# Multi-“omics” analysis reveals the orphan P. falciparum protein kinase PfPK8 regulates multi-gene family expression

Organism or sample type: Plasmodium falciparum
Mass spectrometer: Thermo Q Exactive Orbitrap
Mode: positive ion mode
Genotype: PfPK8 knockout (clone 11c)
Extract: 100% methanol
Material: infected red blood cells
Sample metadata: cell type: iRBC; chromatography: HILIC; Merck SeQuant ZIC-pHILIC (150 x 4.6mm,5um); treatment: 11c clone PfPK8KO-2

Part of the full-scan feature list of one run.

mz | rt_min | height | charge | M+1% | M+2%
497.059 | 12.64 | 2.4e5 | - | - | -
116.077 | 12.65 | 9.4e5 | - | - | -
338.050 | 12.65 | 3.6e5 | - | - | -
340.047 | 12.65 | 3.0e5 | - | - | -
1194.088 | 12.65 | 2.4e5 | 1 | 44 | -
876.069 | 12.65 | 1.9e5 | - | - | -
342.044 | 12.65 | 1.2e5 | - | - | -
442.060 | 12.65 | 1.1e5 | - | - | -
501.053 | 12.67 | 2.5e5 | - | - | -
448.050 | 12.67 | 2.0e5 | - | - | -
1192.093 | 12.67 | 2.0e5 | - | - | -
721.054 | 12.67 | 1.9e5 | - | - | -
391.053 | 12.67 | 1.5e5 | - | - | -
719.058 | 12.68 | 6.3e5 | - | - | -
552.059 | 12.68 | 3.5e5 | - | - | -
332.562 | 12.68 | 3.4e5 | - | - | -
707.075 | 12.68 | 3.1e5 | - | - | -
177.043 | 12.68 | 2.1e5 | - | - | -
356.756 | 12.68 | 1.6e5 | - | - | -
285.047 | 12.68 | 1.3e5 | - | - | -
226.144 | 12.68 | 1.3e5 | - | - | -
269.194 | 12.68 | 1.2e5 | - | - | -
1200.077 | 12.68 | 1.1e5 | - | - | -
709.073 | 12.70 | 1.2e6 | - | - | -
554.057 | 12.70 | 3.4e5 | - | - | -
231.134 | 12.70 | 3.4e5 | - | - | -
553.059 | 12.70 | 2.9e5 | - | - | -
551.062 | 12.70 | 2.1e5 | - | - | -
179.041 | 12.70 | 1.9e5 | - | - | -
336.053 | 12.70 | 1.8e5 | - | - | -
877.066 | 12.70 | 1.4e5 | - | - | -
871.076 | 12.70 | 1.3e5 | - | - | -
323.064 | 12.71 | 7.6e5 | - | - | -
203.102 | 12.71 | 5.6e5 | - | - | -
874.075 | 12.71 | 2.5e5 | - | - | -
875.072 | 12.71 | 2.5e5 | - | - | -
177.091 | 12.71 | 1.9e5 | - | - | -
1198.083 | 12.71 | 1.7e5 | - | - | -
605.062 | 12.71 | 1.7e5 | - | - | -
376.146 | 12.71 | 1.4e5 | - | - | -
196.105 | 12.71 | 1.3e5 | - | - | -
221.175 | 12.71 | 1.1e5 | - | - | -
116.064 | 12.73 | 9.1e5 | - | - | -
116.059 | 12.73 | 7.5e5 | - | - | -
117.068 | 12.73 | 3.2e5 | - | - | -
453.410 | 12.73 | 1.4e5 | - | - | -
322.107 | 12.75 | 2.4e5 | - | - | -
241.155 | 12.75 | 1.7e5 | - | - | -
980.077 | 12.75 | 1.4e5 | - | - | -
333.063 | 12.75 | 1.3e5 | - | - | -
203.139 | 12.75 | 1.2e5 | - | - | -
342.260 | 12.80 | 1.0e5 | - | - | -
277.103 | 12.81 | 4.8e5 | - | - | -
348.757 | 12.81 | 1.8e5 | - | - | -
669.179 | 12.81 | 1.7e5 | 1 | 58 | 26
200.113 | 12.81 | 1.4e5 | - | - | -
345.046 | 12.81 | 1.4e5 | - | - | -
747.572 | 12.81 | 1.2e5 | - | - | -
212.113 | 12.83 | 9.9e5 | - | - | -
348.070 | 12.83 | 8.8e5 | 1 | 14 | -
231.098 | 12.83 | 7.7e5 | 1 | 11 | -
178.071 | 12.83 | 5.4e5 | - | - | -
172.133 | 12.83 | 3.8e5 | - | - | -
224.128 | 12.83 | 3.7e5 | - | - | -
262.129 | 12.83 | 3.7e5 | - | - | -
182.095 | 12.83 | 3.2e5 | - | - | -
189.123 | 12.83 | 2.4e5 | - | - | -
265.085 | 12.83 | 1.8e5 | - | - | -
292.102 | 12.83 | 1.7e5 | - | - | -
247.129 | 12.83 | 1.5e5 | - | - | -
352.117 | 12.83 | 1.4e5 | - | - | -
182.108 | 12.83 | 1.2e5 | - | - | -
204.098 | 12.83 | 1.1e5 | - | - | -
340.328 | 12.83 | 1.1e5 | - | - | -
182.065 | 12.84 | 5.8e5 | - | - | -
340.216 | 12.84 | 5.6e5 | 2 | 39 | -
247.092 | 12.84 | 5.2e5 | - | - | -
360.140 | 12.84 | 4.1e5 | 1 | 10 | -
274.092 | 12.84 | 3.4e5 | - | - | -
395.177 | 12.84 | 3.4e5 | 1 | 27 | -
166.058 | 12.84 | 3.0e5 | - | - | -
212.074 | 12.84 | 2.6e5 | - | - | -
453.276 | 12.84 | 1.7e5 | - | - | -
789.617 | 12.84 | 1.5e5 | - | - | -
351.251 | 12.84 | 1.4e5 | - | - | -
339.753 | 12.84 | 1.3e5 | - | - | -
134.045 | 12.84 | 1.3e5 | - | - | -
165.076 | 12.84 | 1.2e5 | - | - | -
244.174 | 12.84 | 1.1e5 | - | - | -
110.071 | 12.84 | 1.1e5 | - | - | -
493.214 | 12.84 | 1.1e5 | - | - | -
302.899 | 12.84 | 1.1e5 | - | - | -
226.045 | 12.88 | 3.7e5 | - | - | -
342.129 | 12.88 | 1.4e5 | - | - | -
374.238 | 12.89 | 7.7e5 | 1 | 15 | -
349.117 | 12.89 | 5.9e5 | 1 | 16 | -
400.133 | 12.89 | 4.5e5 | - | - | -
123.044 | 12.89 | 4.3e5 | - | - | -
559.225 | 12.89 | 3.8e5 | 1 | 21 | -
375.222 | 12.89 | 2.1e5 | - | - | -
416.106 | 12.89 | 1.9e5 | - | - | -
116.064 | 12.89 | 1.7e5 | - | - | -
393.169 | 12.89 | 1.6e5 | - | - | -
340.304 | 12.91 | 4.6e5 | 2 | 44 | -
340.225 | 12.91 | 3.5e5 | - | - | -
147.044 | 12.91 | 2.9e5 | - | - | -
473.176 | 12.91 | 1.6e5 | - | - | -
453.412 | 12.91 | 1.6e5 | - | - | -
314.085 | 12.91 | 1.6e5 | - | - | -
242.019 | 12.91 | 1.2e5 | - | - | -
227.200 | 12.91 | 1.1e5 | - | - | -
119.049 | 12.93 | 2.2e5 | - | - | -
385.137 | 12.93 | 2.1e5 | - | - | -
307.213 | 12.93 | 1.2e5 | - | - | -
686.097 | 12.93 | 1.0e5 | - | - | -
147.065 | 12.96 | 2.0e5 | - | - | -
161.081 | 12.96 | 1.7e5 | - | - | -
101.060 | 12.96 | 1.3e5 | - | - | -
474.103 | 12.96 | 1.2e5 | - | - | -
216.179 | 12.96 | 1.1e5 | - | - | -
220.037 | 12.98 | 6.1e5 | 1 | 17 | -
340.216 | 12.98 | 4.3e5 | - | - | -
182.064 | 12.98 | 4.0e5 | - | - | -
194.118 | 12.98 | 3.5e5 | - | - | -
212.074 | 12.98 | 1.9e5 | - | - | -
358.160 | 12.98 | 1.4e5 | - | - | -
462.349 | 12.98 | 1.3e5 | - | - | -
113.060 | 12.98 | 1.0e5 | - | - | -
159.076 | 12.99 | 2.3e5 | - | - | -
129.055 | 12.99 | 2.1e5 | - | - | -
100.112 | 12.99 | 2.0e5 | - | - | -
302.565 | 12.99 | 1.6e5 | - | - | -
215.043 | 12.99 | 1.5e5 | - | - | -
143.070 | 12.99 | 1.4e5 | - | - | -
178.107 | 12.99 | 1.4e5 | - | - | -
153.091 | 12.99 | 1.3e5 | - | - | -
97.065 | 12.99 | 1.3e5 | - | - | -
183.066 | 12.99 | 1.2e5 | - | - | -
195.065 | 12.99 | 1.2e5 | - | - | -
256.081 | 13.01 | 7.8e5 | 1 | 11 | -
205.068 | 13.01 | 4.7e5 | - | - | -
231.170 | 13.01 | 4.2e5 | - | - | -
229.155 | 13.01 | 2.4e5 | - | - | -
334.186 | 13.01 | 1.5e5 | - | - | -
202.144 | 13.01 | 1.5e5 | - | - | -
124.039 | 13.01 | 1.3e5 | - | - | -
797.249 | 13.01 | 1.2e5 | - | - | -
322.187 | 13.01 | 1.2e5 | - | - | -
186.136 | 13.01 | 1.1e5 | - | - | -
177.086 | 13.03 | 6.3e5 | - | - | -
182.099 | 13.03 | 2.9e5 | - | - | -
276.196 | 13.03 | 1.9e5 | - | - | -
414.162 | 13.03 | 1.6e5 | - | - | -
357.213 | 13.03 | 1.3e5 | - | - | -
234.077 | 13.04 | 4.6e5 | - | - | -
199.069 | 13.04 | 4.2e5 | - | - | -
217.068 | 13.04 | 2.5e5 | - | - | -
434.207 | 13.06 | 1.1e5 | - | - | -
193.082 | 13.06 | 1.0e5 | - | - | -
88.076 | 13.07 | 1.3e5 | - | - | -
220.635 | 13.09 | 2.5e5 | 2 | 16 | -
269.194 | 13.09 | 1.5e5 | - | - | -
218.139 | 13.09 | 1.1e5 | - | - | -
206.139 | 13.09 | 1.1e5 | - | - | -
320.091 | 13.11 | 5.1e5 | 1 | 18 | -
245.186 | 13.11 | 3.0e5 | - | - | -
130.966 | 13.11 | 2.5e5 | - | - | -
666.131 | 13.11 | 2.5e5 | - | - | -
440.262 | 13.11 | 2.4e5 | - | - | -
296.085 | 13.11 | 2.4e5 | - | - | -
252.095 | 13.11 | 2.3e5 | - | - | -
342.073 | 13.11 | 1.9e5 | - | - | -
313.114 | 13.11 | 1.7e5 | - | - | -
334.259 | 13.11 | 1.4e5 | - | - | -
163.075 | 13.11 | 1.1e5 | - | - | -
294.207 | 13.11 | 1.1e5 | - | - | -
441.201 | 13.12 | 2.7e5 | - | - | -
270.120 | 13.16 | 6.5e5 | - | - | -
366.132 | 13.16 | 1.9e5 | - | - | -
489.266 | 13.17 | 5.0e5 | 1 | 14 | -
348.774 | 13.17 | 2.5e5 | - | - | -
513.126 | 13.19 | 6.1e5 | 1 | 18 | -
129.102 | 13.19 | 2.1e5 | - | - | -
212.068 | 13.21 | 1.2e5 | - | - | -
648.121 | 13.22 | 3.6e5 | 1 | 35 | -
162.112 | 13.24 | 8.8e5 | - | - | -
200.176 | 13.24 | 8.1e5 | 1 | 9 | -
664.116 | 13.24 | 6.9e5 | 1 | 28 | -
257.066 | 13.24 | 5.6e5 | 2 | 22 | -
111.044 | 13.24 | 3.5e5 | - | - | -
472.251 | 13.24 | 3.5e5 | 1 | 26 | -
324.564 | 13.24 | 3.2e5 | 2 | 23 | -
263.088 | 13.24 | 2.7e5 | - | - | -
253.079 | 13.24 | 1.9e5 | - | - | -
100.112 | 13.24 | 1.9e5 | - | - | -
132.965 | 13.24 | 1.5e5 | - | - | -
239.128 | 13.24 | 1.4e5 | - | - | -
229.093 | 13.24 | 1.2e5 | - | - | -
213.178 | 13.24 | 1.1e5 | - | - | -
535.107 | 13.24 | 1.1e5 | - | - | -
